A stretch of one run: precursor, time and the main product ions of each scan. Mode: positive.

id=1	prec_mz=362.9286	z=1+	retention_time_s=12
mz;I %
102.877;6
115.141;6
117.891;6
128.964;9
131.983;7
133.869;6
135.889;7
137.907;6
144.924;6
158.965;10
183.170;10
209.041;13
216.173;6
221.771;6
226.953;100
246.105;6
249.002;6
249.281;7
258.735;6
266.070;6
287.954;6
309.376;7
327.103;8
329.384;6
340.961;7

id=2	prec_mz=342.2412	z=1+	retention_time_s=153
mz;I %
113.856;5
123.869;5
128.965;9
143.999;8
155.197;5
172.053;5
182.782;5
183.151;61
183.172;6
196.245;5
209.044;8
209.816;6
211.146;100
229.156;34
230.183;6
251.849;5
262.745;5
266.168;6
279.172;12
281.815;5
285.814;6
312.296;5
324.233;5
325.225;8
325.671;6
326.332;5
336.186;5
340.356;5

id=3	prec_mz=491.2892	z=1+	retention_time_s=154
mz;I %
131.155;7
145.946;6
168.042;7
209.044;8
229.156;100
238.214;7
263.141;17
277.170;7
277.304;6
279.136;9
279.172;10
293.267;6
298.898;7
308.877;6
320.237;6
331.146;6
342.198;6
358.703;7
359.893;6
362.674;8
367.685;8
370.086;6
373.771;7
374.848;9
388.217;6
390.394;6
427.326;8
436.194;7

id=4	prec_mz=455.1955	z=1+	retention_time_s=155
mz;I %
146.061;11
148.071;8
150.850;8
176.835;8
209.093;10
218.890;9
220.062;25
234.824;9
237.089;100
251.990;8
277.115;8
284.736;9
296.255;8
308.127;8
344.305;8
362.365;8
367.172;8
376.183;9
383.711;9
390.385;8
390.941;9
395.921;9
396.688;8
416.840;8
427.201;15
435.521;8
437.183;15
452.663;8

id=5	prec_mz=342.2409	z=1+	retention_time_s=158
mz;I %
88.864;7
89.031;6
98.047;7
108.854;6
129.093;7
159.019;6
159.959;6
183.151;57
197.074;7
201.876;8
206.943;6
211.146;100
226.028;7
228.037;8
229.156;27
230.931;6
245.187;8
259.804;7
265.226;6
268.882;6
281.780;7
284.224;6
300.978;6
310.710;7
311.075;6
318.699;6
324.229;6
325.225;13

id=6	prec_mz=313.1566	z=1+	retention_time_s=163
mz;I %
90.062;3
105.903;2
117.858;3
120.082;100
120.879;3
128.966;4
130.166;3
133.856;2
135.929;3
143.999;3
148.934;3
150.808;3
156.127;3
158.823;3
166.087;40
190.084;3
194.240;3
200.148;3
218.757;3
223.937;3
243.287;3
262.717;3
267.151;18
282.802;3
295.130;4
295.144;3
296.133;4
301.108;3

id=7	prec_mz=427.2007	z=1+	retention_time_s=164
mz;I %
116.117;3
146.061;10
150.056;6
156.966;3
163.088;4
163.115;3
174.056;3
175.936;3
185.165;3
192.067;45
209.044;4
209.094;100
209.848;3
219.114;9
254.046;3
280.132;5
319.174;3
328.399;3
334.145;4
335.201;3
349.873;4
371.706;3
373.062;3
376.753;3
391.415;3
396.950;3
409.190;19
425.256;3

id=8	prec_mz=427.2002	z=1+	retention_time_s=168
mz;I %
107.918;4
122.050;4
128.966;4
146.061;8
178.109;5
192.067;36
202.050;5
209.043;7
209.094;100
219.114;11
280.132;8
290.254;5
299.003;5
310.986;4
320.320;5
329.841;5
367.986;4
372.792;5
377.823;4
385.767;4
386.346;4
387.867;5
390.253;4
390.467;5
392.716;5
392.744;5
409.191;21
409.345;4

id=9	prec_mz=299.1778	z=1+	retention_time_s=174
mz;I %
75.961;8
100.895;8
106.106;8
122.016;8
133.061;13
142.931;8
149.816;7
151.124;20
157.049;8
183.172;8
219.751;8
222.804;9
229.738;8
232.095;9
232.209;10
233.805;9
234.249;8
235.854;8
237.117;8
237.124;8
248.795;7
248.847;8
254.030;8
255.255;10
272.868;7
282.173;100
282.905;7
297.295;8

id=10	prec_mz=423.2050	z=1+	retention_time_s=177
mz;I %
146.061;15
159.093;4
188.068;9
188.072;63
191.120;9
205.098;100
219.114;26
276.137;10
360.173;2
378.184;3
405.195;10

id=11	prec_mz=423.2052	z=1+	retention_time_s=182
mz;I %
144.081;3
146.061;16
159.093;3
188.073;60
191.120;9
205.099;100
219.114;31
276.137;10
360.173;2
378.184;3
405.195;11

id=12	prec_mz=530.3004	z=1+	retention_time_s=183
mz;I %
143.999;5
202.966;5
205.098;5
209.043;5
209.087;4
212.090;4
220.251;4
229.156;100
245.234;4
260.037;4
302.152;26
319.901;4
360.307;4
371.211;4
376.226;48
387.943;4
393.978;4
396.941;4
398.779;4
399.206;9
403.928;5
405.326;4
406.951;4
411.811;4
444.022;4
461.512;4
487.292;4
512.291;16

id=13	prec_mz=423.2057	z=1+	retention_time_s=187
mz;I %
144.082;3
146.061;17
188.073;67
191.120;7
202.808;3
205.099;100
209.043;3
219.114;35
225.779;3
239.182;3
275.127;3
276.137;10
305.995;3
308.163;3
316.276;3
338.399;3
356.196;3
368.994;3
378.183;3
382.266;3
387.354;3
389.973;3
393.744;3
394.373;3
395.228;3
405.195;14
406.773;3
411.164;3

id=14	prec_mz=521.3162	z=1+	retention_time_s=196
mz;I %
143.999;7
206.072;7
209.044;11
215.016;6
233.165;20
240.810;8
261.162;100
293.684;9
348.940;6
356.074;7
356.109;6
360.990;7
375.331;6
378.719;7
382.775;7
384.468;7
387.358;7
396.280;7
399.650;8
401.851;8
403.056;7
405.675;8
405.926;6
410.158;6
443.022;6
477.246;6
501.595;6
503.576;7

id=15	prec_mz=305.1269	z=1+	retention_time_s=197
mz;I %
95.042;7
100.063;7
100.088;7
100.874;7
114.063;7
118.935;7
120.081;8
123.977;8
129.158;7
143.999;7
195.057;7
209.044;9
217.110;13
219.126;11
233.165;17
240.810;8
241.290;7
258.049;6
261.137;7
263.116;100
263.761;7
272.065;7
277.846;7
291.960;7

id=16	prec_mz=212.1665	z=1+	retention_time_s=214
mz;I %
73.935;6
77.078;6
84.904;6
107.095;7
128.970;6
129.852;6
133.101;7
135.072;6
140.057;6
143.999;8
149.048;6
149.133;27
151.067;6
153.066;6
155.129;7
159.118;37
160.832;6
167.193;6
170.861;6
173.936;6
177.129;76
178.853;7
194.155;23
195.135;16
195.139;100
199.080;6
201.089;6
208.752;7

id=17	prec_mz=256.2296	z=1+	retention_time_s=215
mz;I %
81.070;3
88.040;7
123.118;22
143.107;3
165.129;2
169.124;4
179.181;2
203.180;10
221.192;27
227.120;4
228.123;4
228.161;6
238.218;6
239.197;18
239.203;100
240.820;3

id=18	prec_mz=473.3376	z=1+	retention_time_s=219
mz;I %
138.092;5
156.103;4
173.130;8
174.114;3
183.172;2
191.141;15
270.147;8
288.159;3
305.184;2
369.276;8
376.227;4
420.288;3
438.300;37
451.127;3
452.098;3
455.327;100
456.311;92

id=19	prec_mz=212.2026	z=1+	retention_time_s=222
mz;I %
81.070;2
95.087;4
107.086;2
109.102;2
111.081;3
114.092;6
121.102;6
123.118;3
125.097;4
128.108;7
135.118;3
137.133;4
139.112;4
142.123;11
156.139;10
177.162;42
177.166;100
195.172;46
195.177;88

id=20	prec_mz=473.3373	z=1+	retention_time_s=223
mz;I %
131.158;4
143.999;4
173.130;4
191.140;11
197.851;4
217.135;4
244.845;4
245.130;12
270.147;7
279.173;10
283.881;4
342.185;9
342.799;4
360.195;14
369.277;6
375.446;4
376.225;37
378.278;4
390.140;4
395.319;4
399.977;4
402.405;4
402.706;4
407.379;4
438.300;36
442.945;4
455.327;92
456.311;100

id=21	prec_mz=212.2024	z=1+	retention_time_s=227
mz;I %
81.070;3
95.087;3
107.086;3
109.102;2
111.081;3
114.092;6
121.102;6
123.118;3
125.097;4
128.108;6
135.117;3
137.133;4
139.112;4
142.123;12
156.139;8
177.162;43
177.166;100
195.172;42
195.177;80

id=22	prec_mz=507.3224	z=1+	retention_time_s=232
mz;I %
165.056;15
170.192;100
182.083;63
217.163;7
221.084;7
253.975;6
261.088;10
275.105;76
279.099;8
296.127;15
303.100;30
303.357;6
320.127;11
321.111;25
326.246;27
338.137;63
344.257;13
367.278;6
370.896;6
377.811;6
381.786;7
387.872;7
466.209;6
489.311;14
490.295;54
491.305;6
492.550;6
500.197;7

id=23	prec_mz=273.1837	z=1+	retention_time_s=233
mz;I %
83.072;3
86.014;3
116.900;3
122.120;3
131.101;3
133.061;9
144.045;38
160.817;3
179.223;4
180.088;3
185.974;3
187.024;3
191.045;3
209.110;3
210.892;3
219.225;4
220.792;4
223.113;3
231.861;3
233.892;3
236.748;3
237.803;3
237.895;5
255.025;15
255.061;6
255.218;9
256.150;14
256.157;100

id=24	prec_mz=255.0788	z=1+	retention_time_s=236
mz;I %
236.203;9
237.062;18
237.068;100
237.187;9
255.079;25

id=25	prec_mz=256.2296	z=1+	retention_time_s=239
mz;I %
87.937;4
88.040;6
97.102;11
111.118;10
116.992;4
123.118;19
134.843;4
137.133;14
141.128;5
143.161;5
143.833;4
144.000;4
147.866;4
150.807;4
151.150;4
159.024;4
187.153;4
193.197;28
203.182;4
211.207;83
217.778;4
221.191;5
235.083;4
238.071;100
238.218;27
238.944;4
239.202;21
251.963;4

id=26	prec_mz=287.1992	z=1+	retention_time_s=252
mz;I %
133.061;8
241.099;10
268.250;3
269.188;4
270.166;33
270.173;100
272.116;3

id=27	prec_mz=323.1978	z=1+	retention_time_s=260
mz;I %
155.044;29
303.852;4
306.165;43
306.171;100

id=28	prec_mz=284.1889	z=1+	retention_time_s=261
mz;I %
88.038;6
88.040;42
92.094;3
95.084;12
95.086;63
109.102;23
111.117;6
151.149;100
169.160;23
177.054;3
184.804;3
186.187;15
191.854;3
201.836;3
205.001;3
209.044;4
209.897;3
212.267;3
212.879;3
216.873;3
222.978;3
229.067;3
231.840;3
250.235;3
256.193;44
256.964;3
266.176;8
279.762;3

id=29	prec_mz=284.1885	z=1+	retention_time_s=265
mz;I %
88.040;41
95.084;8
95.086;59
109.102;17
111.117;5
124.135;3
141.834;3
151.149;100
167.959;3
169.039;3
169.160;26
186.187;17
187.821;3
212.841;3
215.018;3
224.044;3
225.263;3
242.036;3
242.175;3
252.283;3
256.193;48
263.983;3
265.315;3
266.178;8
270.945;3
273.858;3
281.945;3
284.185;9

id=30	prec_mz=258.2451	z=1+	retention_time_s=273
mz;I %
72.056;7
80.092;6
93.058;6
106.953;7
113.840;6
117.154;7
125.946;7
149.911;7
159.856;6
164.136;9
169.124;8
183.173;9
200.980;6
202.984;6
210.094;7
222.817;7
223.207;13
240.234;100

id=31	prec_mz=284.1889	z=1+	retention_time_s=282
mz;I %
78.999;4
88.040;46
95.084;8
95.086;59
95.929;4
109.102;22
111.117;7
134.045;6
144.000;4
151.149;100
169.160;22
175.049;4
177.868;4
186.185;7
186.187;9
203.772;4
209.045;4
220.816;4
222.017;4
230.827;4
231.776;4
243.161;4
256.193;60
265.284;4
266.177;7
268.823;4
276.903;4
284.187;4

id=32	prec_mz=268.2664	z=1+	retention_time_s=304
mz;I %
63.025;4
72.085;4
73.935;5
90.906;4
94.951;4
106.124;4
128.897;4
128.899;4
135.117;4
140.817;4
148.099;4
149.133;9
163.150;9
168.144;4
170.155;5
183.217;4
184.172;5
192.832;4
198.187;5
199.787;4
209.045;6
212.202;5
233.228;54
233.861;4
235.183;5
237.816;4
251.239;100

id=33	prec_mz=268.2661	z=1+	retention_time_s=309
mz;I %
70.013;6
73.935;9
86.975;7
93.119;6
116.071;6
127.112;6
132.015;6
132.026;6
144.000;8
151.917;6
156.082;6
163.149;7
177.165;6
189.064;7
190.177;6
209.045;11
214.154;6
220.269;6
228.234;6
229.811;6
232.015;7
233.228;69
233.265;7
240.813;7
241.926;7
248.092;6
251.239;100
253.871;6

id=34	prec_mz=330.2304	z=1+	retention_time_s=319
mz;I %
95.112;4
98.004;5
113.146;4
116.035;10
134.045;100
157.016;4
172.809;5
186.024;5
199.252;5
202.093;4
212.050;4
218.245;4
229.955;4
235.189;4
249.831;4
250.314;4
250.751;4
268.935;4
278.126;4
278.809;4
279.914;5
291.778;4
298.080;4
312.142;5
312.220;70
313.223;18
315.960;4
317.112;4

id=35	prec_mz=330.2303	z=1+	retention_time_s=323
mz;I %
97.043;3
116.035;11
134.045;100
148.001;4
152.160;4
165.793;3
167.076;4
172.091;4
173.807;3
182.205;4
216.918;4
217.237;4
222.149;4
229.913;4
233.979;5
235.260;4
236.915;4
275.197;4
296.738;4
299.270;4
308.080;4
312.220;71
313.224;11
324.908;4
325.402;4

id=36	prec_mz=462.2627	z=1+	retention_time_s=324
mz;I %
174.851;3
187.851;3
195.236;3
206.149;3
281.072;3
281.906;3
297.292;3
310.733;3
346.093;3
351.226;3
363.805;3
367.155;4
367.268;3
378.216;3
379.435;3
380.174;4
397.734;4
401.209;71
415.509;4
419.220;100
420.917;3
422.981;4
425.168;3
430.655;4
435.266;3
437.074;3
439.803;3
444.253;13

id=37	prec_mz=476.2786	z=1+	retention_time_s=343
mz;I %
128.967;8
183.174;11
185.825;7
191.126;8
197.017;8
203.953;8
214.789;7
222.851;7
236.866;7
260.809;7
331.765;7
363.112;8
364.744;7
365.114;8
367.116;8
370.730;8
371.365;8
393.134;7
399.862;8
415.225;70
427.460;8
433.236;100
439.058;8
442.018;7
453.477;8
467.330;7
469.811;8
474.495;9

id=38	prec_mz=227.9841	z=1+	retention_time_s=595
mz;I %
50.980;7
68.911;7
113.849;7
134.955;7
140.864;7
144.000;9
147.195;7
165.926;8
167.890;8
170.846;7
173.178;7
179.192;7
183.174;11
186.958;100
188.097;7
196.853;8
201.823;7
202.895;8
204.229;7
208.846;9
209.045;10
210.080;8
211.139;7
217.149;7
217.943;7

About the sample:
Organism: Paenibacillus larvae
Acquired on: LTQ Orbitrap XL
Sample: strain: 04-309; method: scan range m/z 200-600
Project: Extracts and Fractions from Paenibacillus larvae
MassIVE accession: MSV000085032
